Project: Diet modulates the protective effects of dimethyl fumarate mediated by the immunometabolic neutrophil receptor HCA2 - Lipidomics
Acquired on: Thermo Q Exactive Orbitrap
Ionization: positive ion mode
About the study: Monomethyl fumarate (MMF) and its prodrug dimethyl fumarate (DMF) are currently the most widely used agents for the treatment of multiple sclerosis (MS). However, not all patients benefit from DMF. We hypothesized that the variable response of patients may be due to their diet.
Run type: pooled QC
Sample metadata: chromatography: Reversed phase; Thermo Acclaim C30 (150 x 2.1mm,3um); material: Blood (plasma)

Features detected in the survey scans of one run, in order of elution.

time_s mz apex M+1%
1189 891.682 3.0e6 71
1192 1723.468 1.9e6 138
1192 571.470 1.7e6 56
1192 785.660 1.5e6 63
1192 1241.663 9.7e5 76
1192 971.711 7.5e5 -
1192 888.712 7.5e5 -
1192 960.685 7.0e5 -
1195 938.790 7.8e6 -
1195 780.706 7.1e6 52
1195 882.753 5.9e6 57
1195 754.690 5.0e6 50
1195 1749.488 5.0e6 110
1195 937.794 4.7e6 -
1195 897.865 4.3e6 -
1195 909.772 4.1e6 -
1195 1105.685 2.6e6 77
1195 897.847 1.8e6 -
1195 759.646 1.7e6 40
1195 897.891 1.5e6 -
1195 914.778 1.4e6 71
1195 1027.772 1.3e6 87
1195 1173.673 1.2e6 80
1195 914.727 8.3e5 -
1195 1638.381 8.1e5 125
1195 986.701 7.8e5 83
1195 888.765 7.5e5 -
1195 889.766 7.3e5 -
1195 1691.412 7.2e5 -
1195 535.471 7.0e5 -
1195 941.799 6.8e5 -
1195 703.621 6.7e5 -
1195 509.455 6.6e5 -
1195 563.502 6.0e5 -
1195 984.799 5.9e5 -
1195 1037.699 5.8e5 -
1195 1848.441 5.3e5 -
1195 537.487 5.2e5 -
1197 1825.517 7.6e6 111
1197 1799.503 6.9e6 128
